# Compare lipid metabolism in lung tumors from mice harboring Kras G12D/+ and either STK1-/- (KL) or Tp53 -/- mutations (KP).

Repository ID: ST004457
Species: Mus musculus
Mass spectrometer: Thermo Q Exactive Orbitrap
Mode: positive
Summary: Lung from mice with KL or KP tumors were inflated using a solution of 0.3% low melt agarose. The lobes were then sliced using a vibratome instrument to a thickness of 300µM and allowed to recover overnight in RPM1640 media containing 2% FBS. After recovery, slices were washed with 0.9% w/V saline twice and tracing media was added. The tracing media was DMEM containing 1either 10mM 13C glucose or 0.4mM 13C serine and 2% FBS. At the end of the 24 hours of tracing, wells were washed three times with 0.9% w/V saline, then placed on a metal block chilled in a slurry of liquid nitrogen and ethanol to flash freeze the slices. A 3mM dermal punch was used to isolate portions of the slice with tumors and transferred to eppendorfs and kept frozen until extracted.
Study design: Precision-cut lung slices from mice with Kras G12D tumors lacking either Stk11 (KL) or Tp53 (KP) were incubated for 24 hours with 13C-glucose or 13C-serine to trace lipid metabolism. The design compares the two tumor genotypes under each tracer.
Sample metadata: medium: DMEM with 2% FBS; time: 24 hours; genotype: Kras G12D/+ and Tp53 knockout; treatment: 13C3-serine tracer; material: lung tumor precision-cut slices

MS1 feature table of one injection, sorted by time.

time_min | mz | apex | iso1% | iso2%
11.09 | 512.197 | 1.2e6 | - | -
11.10 | 960.532 | 1.6e6 | 100 | -
11.10 | 761.532 | 1.3e6 | - | -
11.10 | 1424.068 | 1.2e6 | 79 | 55
11.10 | 1263.830 | 9.1e5 | 82 | -
11.10 | 705.569 | 7.4e5 | - | -
11.11 | 1033.733 | 5.5e6 | 58 | 20
11.11 | 657.234 | 5.0e6 | 23 | -
11.11 | 816.574 | 3.7e6 | 51 | 17
11.11 | 802.537 | 2.7e6 | 49 | 13
11.11 | 709.608 | 2.5e6 | - | -
11.11 | 732.553 | 2.3e6 | 42 | -
11.11 | 778.558 | 2.2e6 | 56 | -
11.11 | 786.528 | 2.1e6 | - | -
11.11 | 757.537 | 1.8e6 | 65 | -
11.11 | 723.539 | 1.7e6 | - | -
11.11 | 790.538 | 1.4e6 | 53 | -
11.11 | 721.645 | 1.3e6 | 58 | -
11.11 | 802.558 | 1.2e6 | - | -
11.11 | 736.547 | 1.1e6 | 53 | -
11.11 | 800.551 | 9.2e5 | - | -
11.11 | 972.734 | 8.9e5 | - | -
11.11 | 530.287 | 8.1e5 | - | -
11.11 | 1032.728 | 7.6e5 | - | -
11.11 | 785.532 | 7.1e5 | - | -
11.12 | 612.592 | 3.3e6 | 40 | 11
11.12 | 769.548 | 2.9e6 | 56 | 14
11.12 | 739.526 | 2.4e6 | - | -
11.12 | 512.277 | 1.7e6 | - | -
11.12 | 775.547 | 1.6e6 | - | -
11.12 | 707.542 | 1.4e6 | - | -
11.12 | 736.584 | 1.0e6 | - | -
11.12 | 888.595 | 8.8e5 | - | -
11.12 | 1006.666 | 7.8e5 | - | -
11.12 | 924.269 | 7.5e5 | - | -
11.12 | 916.590 | 7.3e5 | - | -
11.13 | 611.539 | 8.3e6 | 46 | 11
11.13 | 1229.772 | 2.9e6 | 74 | 35
11.13 | 583.508 | 1.0e6 | 51 | -
11.13 | 954.606 | 9.8e5 | - | -
11.14 | 1024.677 | 4.8e6 | 73 | 37
11.14 | 789.536 | 1.5e6 | - | -
11.14 | 736.511 | 8.5e5 | - | -
11.15 | 1586.074 | 3.0e6 | 91 | 45
11.15 | 1472.041 | 2.2e6 | 87 | 42
11.15 | 659.511 | 1.4e6 | - | -
11.15 | 639.535 | 8.8e5 | - | -
11.15 | 1427.032 | 2.7e6 | 66 | 52
11.15 | 1450.084 | 2.2e6 | 76 | 47
11.15 | 1520.038 | 1.3e6 | - | -
11.15 | 544.303 | 1.2e6 | - | -
11.15 | 660.496 | 1.1e6 | 62 | -
11.15 | 738.505 | 7.9e5 | - | -
11.15 | 1620.093 | 7.3e5 | - | -
11.16 | 679.448 | 4.0e6 | 44 | 14
11.16 | 1515.085 | 2.1e6 | 101 | 53
11.16 | 931.609 | 1.3e6 | - | -
11.16 | 799.530 | 7.8e5 | - | -
11.16 | 713.510 | 7.6e5 | - | -
11.16 | 1470.053 | 7.4e5 | 71 | -
11.17 | 771.514 | 7.0e6 | 42 | 14
11.18 | 708.552 | 6.8e6 | 42 | 13
11.18 | 1408.037 | 4.6e6 | 78 | 34
11.18 | 726.504 | 4.2e6 | 46 | -
11.18 | 897.622 | 1.8e6 | - | -
11.18 | 1521.042 | 1.2e6 | - | -
11.18 | 737.514 | 8.7e5 | - | -
11.18 | 1514.063 | 7.4e5 | - | -
11.19 | 1612.089 | 2.3e6 | 103 | -
11.19 | 615.534 | 1.4e6 | 52 | -
11.19 | 1511.054 | 9.0e5 | 114 | -
11.19 | 713.552 | 8.5e5 | - | -
11.19 | 875.563 | 7.4e5 | - | -
11.20 | 677.559 | 3.6e6 | 64 | 48
11.20 | 1660.089 | 3.3e6 | 106 | 57
11.20 | 847.568 | 1.3e6 | - | -
11.20 | 763.559 | 1.1e6 | - | -
11.20 | 1678.116 | 7.7e5 | - | -
11.21 | 721.585 | 4.8e6 | 36 | -
11.21 | 1636.089 | 4.1e6 | 115 | 41
11.21 | 933.546 | 2.2e6 | 45 | -
11.21 | 809.562 | 9.9e5 | - | -
11.21 | 792.553 | 8.3e5 | - | -
11.21 | 746.533 | 7.8e5 | 68 | -
11.21 | 950.816 | 7.4e5 | - | -
11.21 | 932.608 | 7.4e5 | - | -
11.21 | 912.837 | 7.1e5 | - | -
11.21 | 892.589 | 7.1e5 | - | -
11.22 | 830.553 | 7.6e6 | 51 | -
11.22 | 698.557 | 1.4e6 | - | -
11.22 | 760.548 | 1.1e6 | - | -
11.22 | 712.548 | 7.4e5 | - | -
11.22 | 764.533 | 3.1e6 | - | -
11.22 | 587.540 | 1.6e6 | 39 | -
11.22 | 935.779 | 1.1e6 | - | -
11.22 | 1654.116 | 8.8e5 | 55 | -
11.22 | 758.568 | 7.2e5 | - | -
11.22 | 1477.047 | 7.2e5 | 72 | -
11.23 | 583.323 | 2.1e6 | 39 | -
11.23 | 1767.149 | 2.0e6 | 86 | 70
11.23 | 1591.079 | 1.4e6 | 103 | -
11.23 | 848.573 | 7.3e5 | - | -
11.24 | 1791.148 | 2.6e6 | 80 | 53
11.24 | 603.293 | 1.3e6 | 35 | -
11.24 | 622.480 | 1.3e6 | 43 | -
11.25 | 1750.121 | 6.8e6 | 117 | 59
11.25 | 765.537 | 5.2e6 | - | -
11.25 | 852.553 | 4.0e6 | 59 | 56
11.25 | 910.549 | 2.8e6 | - | -
11.25 | 928.814 | 1.6e6 | - | -
11.25 | 932.769 | 1.0e6 | 68 | -
11.25 | 862.821 | 9.4e5 | - | -
11.25 | 864.595 | 8.8e5 | 49 | -
11.26 | 662.475 | 2.6e6 | 42 | -
11.26 | 782.568 | 9.7e5 | - | -
11.26 | 1664.111 | 8.7e5 | - | -
11.27 | 809.605 | 3.4e6 | 54 | 14
11.27 | 686.511 | 1.1e6 | - | -
11.28 | 675.589 | 6.2e6 | 38 | 7
11.28 | 909.545 | 5.2e6 | - | -
11.28 | 927.811 | 2.5e6 | - | -
11.28 | 858.754 | 2.3e6 | - | -
11.28 | 531.547 | 9.7e5 | - | -
11.28 | 932.861 | 8.8e5 | - | -
11.28 | 1432.037 | 7.3e5 | - | -
11.29 | 861.764 | 1.7e6 | - | -
11.29 | 1479.063 | 1.7e6 | 77 | 40
11.29 | 798.564 | 1.6e6 | 34 | -
11.29 | 1663.108 | 1.2e6 | - | -
11.29 | 718.582 | 1.2e6 | - | -
11.29 | 936.836 | 1.1e6 | 62 | -
11.29 | 692.593 | 9.7e5 | - | -
11.29 | 513.201 | 7.6e5 | 110 | -
11.29 | 822.563 | 7.1e5 | - | -
11.29 | 828.553 | 6.8e6 | 55 | -
11.29 | 924.803 | 3.3e6 | 71 | -
11.29 | 832.570 | 2.2e6 | 57 | -
11.29 | 904.813 | 1.7e6 | - | -
11.29 | 1773.004 | 1.1e6 | - | -
11.29 | 1262.817 | 1.0e6 | - | -
11.29 | 859.530 | 9.5e5 | - | -
11.29 | 856.569 | 8.2e5 | - | -
11.30 | 1699.100 | 2.8e6 | 96 | 74
11.30 | 727.575 | 2.4e6 | 62 | -
11.30 | 805.575 | 2.3e6 | - | -
11.30 | 565.518 | 2.1e6 | 40 | -
11.30 | 649.401 | 1.9e6 | 49 | -
11.30 | 1723.099 | 1.7e6 | 117 | 82
11.30 | 1649.084 | 1.3e6 | 106 | 86
11.30 | 794.553 | 8.8e5 | - | -
11.31 | 766.539 | 4.5e6 | 35 | -
11.31 | 742.537 | 3.9e6 | 54 | 14
11.31 | 512.197 | 2.4e6 | - | -
11.31 | 1675.100 | 2.3e6 | 94 | 54
11.31 | 1653.100 | 1.0e6 | - | -
11.32 | 823.548 | 3.7e6 | 63 | 19
11.32 | 887.005 | 1.6e6 | 45 | -
11.32 | 851.563 | 8.5e5 | - | -
11.32 | 520.508 | 7.3e5 | - | -
11.33 | 695.531 | 2.1e6 | - | -
11.33 | 813.976 | 1.4e6 | 85 | -
11.33 | 874.625 | 1.1e6 | - | -
11.33 | 1617.094 | 1.0e6 | 134 | -
11.33 | 1774.007 | 9.1e5 | 58 | -
11.33 | 686.476 | 7.9e5 | 42 | -
11.33 | 1578.082 | 7.2e5 | - | -
11.34 | 1434.053 | 2.9e6 | 80 | -
11.34 | 636.496 | 2.4e6 | - | -
11.34 | 856.595 | 2.4e6 | 37 | -
11.34 | 1026.693 | 1.8e6 | 43 | -
11.34 | 844.614 | 1.5e6 | - | -
11.34 | 1652.096 | 1.2e6 | - | -
11.34 | 721.645 | 1.2e6 | - | -
11.34 | 860.313 | 7.4e5 | - | -
11.34 | 1590.093 | 7.3e5 | - | -
11.35 | 1508.067 | 2.0e6 | 73 | -
11.35 | 1587.083 | 1.3e6 | 110 | 79
11.35 | 1648.079 | 1.0e6 | - | -
11.35 | 1553.079 | 1.0e6 | 92 | -
11.35 | 806.578 | 9.9e5 | - | -
11.35 | 563.539 | 9.2e5 | - | -
11.35 | 1626.946 | 8.2e5 | 94 | -
11.35 | 777.523 | 8.2e5 | - | -
11.35 | 1261.815 | 7.5e5 | - | -
11.35 | 741.575 | 7.2e5 | - | -
11.35 | 662.511 | 7.4e6 | 45 | -
11.35 | 736.490 | 5.2e6 | 37 | -
11.35 | 1505.079 | 3.6e6 | 91 | 43
11.35 | 797.530 | 1.9e6 | - | -
11.35 | 873.621 | 1.3e6 | - | -
11.35 | 1458.053 | 1.2e6 | 100 | -
11.35 | 1611.084 | 9.5e5 | - | -
11.35 | 821.531 | 9.2e5 | 54 | -
11.35 | 658.238 | 8.8e5 | - | -
11.35 | 1600.079 | 8.2e5 | 100 | 78
11.36 | 1484.068 | 5.5e6 | 84 | 50
11.36 | 1529.079 | 2.2e6 | 97 | 52
11.36 | 834.525 | 1.8e6 | - | -
11.36 | 1422.052 | 1.8e6 | 92 | 45
11.36 | 810.526 | 1.8e6 | - | -
11.36 | 1626.087 | 1.1e6 | 117 | 71
11.36 | 1624.079 | 1.1e6 | - | -
11.36 | 1542.072 | 1.1e6 | 92 | 73
11.36 | 838.595 | 8.6e5 | - | -
11.36 | 1446.053 | 7.3e5 | 86 | -
11.37 | 796.548 | 2.4e6 | 45 | -
11.37 | 736.585 | 1.9e6 | - | -
11.37 | 776.521 | 1.2e6 | - | -
11.37 | 923.638 | 1.1e6 | - | -
11.37 | 824.578 | 9.2e5 | - | -
11.37 | 970.718 | 9.1e5 | 73 | -
11.37 | 795.582 | 8.8e5 | - | -
11.37 | 1563.083 | 8.2e5 | 96 | -
11.37 | 1567.079 | 8.1e5 | - | -
11.37 | 1518.073 | 7.3e5 | 91 | -
11.38 | 758.568 | 7.2e5 | - | -
11.38 | 1394.058 | 7.2e5 | - | -
11.39 | 752.519 | 6.6e6 | 46 | -
11.39 | 813.576 | 1.8e6 | 64 | -
11.39 | 1625.083 | 1.2e6 | - | -
11.39 | 858.524 | 8.4e5 | - | -
11.40 | 716.579 | 1.3e6 | - | -
11.40 | 694.479 | 1.2e6 | - | -
11.40 | 737.588 | 1.1e6 | - | -
11.41 | 774.711 | 1.8e6 | 70 | -
11.41 | 811.529 | 9.1e5 | - | -
11.41 | 547.472 | 8.2e5 | - | -
11.42 | 665.530 | 7.4e6 | 24 | -
11.42 | 591.534 | 6.0e6 | 45 | 10
11.42 | 734.568 | 3.7e6 | 45 | -
11.42 | 835.788 | 3.0e6 | 57 | -
11.42 | 814.594 | 2.7e6 | 49 | -
11.42 | 886.821 | 1.8e6 | 61 | -
11.42 | 738.542 | 1.4e6 | - | -
11.42 | 838.797 | 1.1e6 | - | -
11.42 | 763.547 | 1.0e6 | - | -
11.42 | 897.519 | 8.6e5 | - | -
11.42 | 790.593 | 8.3e5 | - | -
11.42 | 1619.107 | 7.2e5 | 117 | 64
11.42 | 785.606 | 4.9e6 | 39 | 12
11.42 | 715.575 | 3.4e6 | - | -
11.42 | 781.574 | 3.3e6 | - | -
11.42 | 768.579 | 2.8e6 | 65 | -
11.42 | 745.586 | 1.4e6 | 39 | -
11.42 | 859.757 | 1.1e6 | 47 | -
11.42 | 840.804 | 9.9e5 | - | -
11.42 | 595.559 | 8.9e5 | - | -
11.42 | 540.535 | 8.6e5 | - | -
11.42 | 914.610 | 8.4e5 | - | -
11.42 | 842.812 | 7.7e5 | - | -
11.42 | 800.581 | 7.2e5 | - | -
11.43 | 741.524 | 1.1e6 | - | -
11.43 | 1256.792 | 1.0e6 | - | -
11.43 | 819.594 | 9.3e5 | - | -
11.43 | 534.488 | 9.1e5 | - | -
11.44 | 784.584 | 3.8e6 | 42 | -
11.44 | 1534.084 | 2.1e6 | 102 | -
11.44 | 842.590 | 1.7e6 | 60 | -
11.44 | 760.584 | 1.6e6 | 45 | -
11.44 | 766.594 | 1.2e6 | 60 | -
11.44 | 902.788 | 9.9e5 | - | -
11.44 | 862.767 | 9.6e5 | - | -
11.44 | 825.563 | 8.3e5 | - | -
11.44 | 1779.156 | 8.0e5 | - | -
11.45 | 826.758 | 4.1e6 | - | -
11.45 | 827.762 | 3.6e6 | 77 | -
11.45 | 516.425 | 3.2e6 | 32 | -
11.45 | 837.794 | 2.1e6 | - | -
11.45 | 666.507 | 2.1e6 | - | -
11.45 | 839.801 | 1.7e6 | - | -
11.45 | 850.558 | 1.3e6 | - | -
11.45 | 843.815 | 1.1e6 | 62 | 90
11.45 | 926.808 | 1.0e6 | - | -
11.45 | 777.563 | 7.4e5 | 69 | -
11.45 | 847.828 | 7.3e5 | - | -
11.46 | 746.532 | 5.7e6 | 49 | -
11.46 | 829.768 | 4.6e6 | 72 | 108
11.46 | 833.782 | 4.2e6 | 61 | -
11.46 | 810.577 | 2.5e6 | 27 | -
11.46 | 835.621 | 2.0e6 | 47 | -
11.46 | 564.429 | 2.0e6 | 35 | -
11.46 | 782.577 | 1.5e6 | - | -
11.46 | 826.535 | 9.7e5 | 59 | -
11.46 | 946.785 | 9.2e5 | - | -
11.46 | 803.538 | 9.2e5 | - | -
11.46 | 829.679 | 7.9e5 | - | -
11.46 | 827.562 | 7.6e5 | - | -
11.47 | 721.585 | 7.2e6 | 40 | -
11.47 | 783.562 | 4.7e6 | - | -
11.47 | 646.581 | 3.9e6 | 46 | -
11.47 | 722.563 | 1.9e6 | - | -
11.47 | 1448.067 | 1.8e6 | 83 | -
11.47 | 841.808 | 1.2e6 | - | -
11.47 | 1704.123 | 7.1e5 | - | -
11.48 | 1510.083 | 2.9e6 | 111 | -
11.48 | 894.600 | 1.3e6 | 65 | -
11.48 | 691.574 | 1.2e6 | 52 | -
11.48 | 641.549 | 1.0e6 | - | -
11.48 | 617.550 | 9.4e5 | - | -
11.48 | 901.579 | 8.9e5 | - | -
11.49 | 841.568 | 4.0e6 | 46 | -
11.49 | 897.584 | 2.3e6 | 55 | -
11.49 | 637.555 | 2.3e6 | 54 | -
11.49 | 540.498 | 1.9e6 | 56 | -
11.49 | 802.534 | 1.8e6 | - | -
11.49 | 1499.086 | 1.3e6 | - | -
11.49 | 667.510 | 8.4e5 | - | -
11.49 | 948.328 | 7.0e5 | - | -
11.49 | 1512.098 | 8.0e6 | 97 | -
11.49 | 688.528 | 4.2e6 | 39 | -
11.49 | 1474.082 | 3.4e6 | 102 | 38
11.49 | 764.512 | 2.0e6 | 29 | -
11.49 | 589.554 | 1.5e6 | 31 | -
11.49 | 1479.115 | 1.4e6 | 82 | -
11.49 | 849.584 | 1.3e6 | 69 | -
11.49 | 831.591 | 7.1e5 | - | -
11.50 | 1507.119 | 2.0e6 | 97 | -
11.50 | 1426.135 | 1.8e6 | 95 | 68
11.50 | 1517.120 | 7.9e5 | - | -
11.51 | 1421.105 | 5.8e6 | 92 | 50
11.51 | 681.523 | 5.4e6 | 30 | -
11.51 | 740.513 | 3.9e6 | - | -
11.51 | 748.549 | 2.1e6 | 66 | -
11.51 | 1592.144 | 1.3e6 | - | -
11.51 | 1582.138 | 1.1e6 | - | -
11.51 | 1584.099 | 9.5e5 | 95 | -
11.52 | 636.496 | 7.5e6 | 39 | -
11.52 | 613.555 | 3.2e6 | 43 | -
11.52 | 873.584 | 3.0e6 | 52 | 19
11.52 | 712.526 | 2.8e6 | 47 | -
11.52 | 1441.073 | 1.9e6 | 116 | -
11.52 | 864.639 | 1.5e6 | 58 | -
11.52 | 741.530 | 1.2e6 | - | -
11.52 | 1611.119 | 1.1e6 | - | -
11.53 | 690.544 | 6.0e6 | - | -
11.53 | 1557.136 | 3.5e6 | 95 | 56
11.53 | 776.579 | 3.5e6 | 48 | -
11.53 | 694.602 | 1.5e6 | - | -
11.53 | 641.551 | 1.5e6 | - | -
11.53 | 712.722 | 1.5e6 | - | -
11.53 | 1393.109 | 1.4e6 | - | -
11.53 | 1339.063 | 1.2e6 | 81 | -
11.53 | 1509.128 | 1.2e6 | 51 | 83
11.53 | 784.565 | 1.2e6 | - | -
11.53 | 826.559 | 1.1e6 | - | -
11.53 | 1491.106 | 8.4e5 | - | -
11.53 | 695.586 | 7.7e5 | - | -
11.54 | 1533.136 | 2.0e6 | 111 | 82
11.54 | 1418.082 | 1.6e6 | - | -
11.54 | 521.512 | 1.1e6 | - | -
11.54 | 870.599 | 8.5e5 | - | -
11.54 | 903.810 | 8.1e5 | - | -
11.55 | 768.574 | 2.7e6 | 54 | -
11.55 | 751.548 | 2.0e6 | - | -
11.55 | 836.521 | 1.6e6 | 55 | -
11.55 | 1610.116 | 1.1e6 | - | -
11.55 | 762.542 | 1.1e6 | - | -
11.56 | 1424.068 | 4.2e6 | 78 | 34
11.56 | 1560.099 | 4.1e6 | 109 | 59
11.56 | 793.556 | 3.1e6 | - | -
11.56 | 691.546 | 2.7e6 | 39 | -
11.56 | 1564.113 | 1.1e6 | - | -
11.56 | 865.579 | 5.3e6 | 57 | -
11.56 | 882.606 | 4.6e6 | - | -
11.56 | 833.578 | 1.6e6 | - | -
11.56 | 744.493 | 1.5e6 | - | -
11.56 | 810.599 | 1.4e6 | - | -
11.56 | 1457.077 | 1.1e6 | 93 | -
11.57 | 520.508 | 2.2e6 | - | -
11.57 | 1396.073 | 1.5e6 | - | -
11.57 | 1420.035 | 1.5e6 | 98 | -
11.57 | 1518.071 | 1.1e6 | - | -
11.57 | 1424.112 | 1.1e6 | - | -
11.58 | 682.561 | 6.8e6 | 43 | -
11.58 | 1520.084 | 1.7e6 | - | -
11.58 | 1571.110 | 1.6e6 | 132 | 68
11.58 | 715.738 | 1.2e6 | - | -
11.58 | 1419.087 | 1.0e6 | - | -
11.58 | 1394.057 | 7.6e5 | - | -
11.59 | 1436.068 | 6.5e6 | 83 | -
11.59 | 812.522 | 3.6e6 | - | -
11.59 | 883.609 | 2.4e6 | - | -
11.59 | 713.560 | 2.4e6 | - | -
11.59 | 729.614 | 1.1e6 | - | -
11.60 | 717.574 | 3.1e6 | 74 | 96
11.60 | 714.562 | 2.6e6 | - | -
11.60 | 716.570 | 2.4e6 | - | -
11.60 | 727.607 | 1.5e6 | 61 | -
11.60 | 1425.113 | 1.1e6 | - | -
11.60 | 731.621 | 8.7e5 | - | -
11.61 | 715.566 | 2.6e6 | - | -
11.61 | 723.593 | 2.1e6 | 47 | 58
11.61 | 770.560 | 1.8e6 | - | -
11.61 | 1621.125 | 1.8e6 | 78 | 63
11.61 | 715.747 | 1.7e6 | - | -
11.61 | 1434.049 | 1.3e6 | 133 | -
11.61 | 705.525 | 1.1e6 | - | -
11.61 | 716.765 | 9.2e5 | - | -
11.61 | 1427.117 | 7.9e5 | - | -
11.61 | 711.118 | 7.2e5 | - | -
